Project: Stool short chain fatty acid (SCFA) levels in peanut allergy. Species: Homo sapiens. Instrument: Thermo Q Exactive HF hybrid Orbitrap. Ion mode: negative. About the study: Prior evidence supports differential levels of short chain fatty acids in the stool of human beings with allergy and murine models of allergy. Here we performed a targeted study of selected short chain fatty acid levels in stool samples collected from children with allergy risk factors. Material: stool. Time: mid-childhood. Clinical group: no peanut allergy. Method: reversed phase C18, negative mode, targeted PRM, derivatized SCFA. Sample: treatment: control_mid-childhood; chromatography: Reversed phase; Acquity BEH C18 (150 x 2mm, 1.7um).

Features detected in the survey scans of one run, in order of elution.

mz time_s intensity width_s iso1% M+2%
275.8243 247 6.0e4 31 - -
209.8335 247 4.9e4 29 - -
424.8187 247 4.7e4 21 - -
342.8251 247 4.0e4 16 - -
309.8704 247 4.0e4 26 - -
301.9185 247 3.8e4 33 - -
358.8201 247 3.6e4 18 - -
273.9187 247 3.3e4 41 - -
160.8919 247 3.1e4 20 - -
352.8541 247 4.6e5 22 5 -
285.9088 247 4.6e5 51 - -
225.8972 247 3.0e5 46 3 33
233.9308 247 2.5e5 50 - -
215.8683 247 1.3e5 20 - -
241.8921 247 9.9e4 35 - -
283.8562 247 8.9e4 24 - -
356.8310 247 8.0e4 21 - -
236.9265 247 7.9e4 42 - -
273.8275 247 5.5e4 33 - -
333.8777 247 3.5e4 12 - -
283.9135 247 3.3e4 38 - -
303.9138 247 4.6e5 66 - -
281.9503 247 3.6e5 52 - -
205.9356 247 1.7e5 25 - -
179.9357 247 1.6e5 22 - -
257.9138 247 1.1e5 31 - -
331.9328 247 7.5e4 52 16 -
275.8799 247 7.2e4 35 - -
253.9552 247 7.1e4 33 - -
325.9014 247 3.5e4 27 - -
396.8916 247 3.4e4 16 - -
286.9084 247 3.1e4 43 - -
351.8438 247 2.8e4 20 - -
420.8599 247 2.7e4 21 - -
208.9313 248 6.5e4 24 - -
365.8836 248 5.0e4 56 - -
282.9499 248 2.7e4 47 - -
353.8963 248 1.3e5 68 - -
232.0034 248 2.1e5 5 7 6
335.8914 248 6.3e4 47 - -
237.9302 249 6.5e4 52 - -
343.8674 249 3.3e4 41 - -
371.9013 249 1.7e5 73 - -
421.8840 249 4.4e4 88 - -
247.9238 249 7.5e4 26 - -
224.9213 249 4.0e4 28 - -
277.8770 249 3.0e4 35 - -
488.8292 250 3.9e4 26 - -
292.9092 250 2.7e4 27 - -
205.8394 252 1.4e5 33 - -
343.9064 252 5.9e4 32 - -
197.8075 252 4.0e4 31 - -
309.8798 252 3.8e4 37 - -
195.8104 252 3.1e4 31 - -
207.8365 252 1.3e5 34 - -
252.9164 252 6.3e4 52 - -
349.9378 252 6.7e4 73 - -
233.9468 253 4.5e4 46 - -
375.8783 254 3.0e4 58 - -
327.9742 260 3.6e4 52 - -
227.9817 267 4.5e4 41 - -
439.8889 273 3.8e4 98 - -
157.0111 274 1.0e5 107 - -
470.2526 279 3.1e4 3 24 -
199.0584 280 3.7e4 70 - -
210.0517 286 7.1e4 4 9 -
229.9876 288 3.3e4 4 - -
232.9148 302 3.2e4 73 - -
207.0660 311 3.6e4 3 13 -
377.0719 312 2.3e5 4 - -
210.8837 312 1.2e5 113 - -
212.8817 312 6.4e4 69 - -
263.0788 312 1.6e6 4 12 1
326.0746 312 3.5e4 4 - -
399.0538 312 3.5e4 3 20 -
408.0015 312 3.1e4 3 14 -
331.0664 313 1.5e5 4 13 -
299.0555 313 3.6e4 4 13 -
378.0752 313 3.2e4 4 - -
409.0982 313 3.3e4 3 - -
295.1050 314 5.9e4 4 13 -
420.2735 321 3.0e4 3 24 -
197.9628 322 1.4e5 97 3 -
265.0945 323 2.7e4 3 - -
232.9148 325 3.1e4 21 - -
338.0610 329 4.7e5 3 13 -
292.0555 329 7.2e4 3 12 -
260.0446 329 3.2e4 3 - -
224.0676 330 1.3e6 3 10 1
287.0636 330 3.5e4 3 - -
320.9586 330 3.0e4 4 - -
180.0409 332 1.3e6 9 7 -
294.0348 332 3.3e5 9 11 -
248.0290 332 3.2e4 8 - -
216.0179 333 3.2e4 8 - -
276.9323 335 3.6e4 7 11 63
155.8733 335 3.0e4 183 - -
252.0627 336 4.9e5 4 11 -
320.0503 337 5.9e4 4 13 -
197.1237 341 4.3e4 3 - -
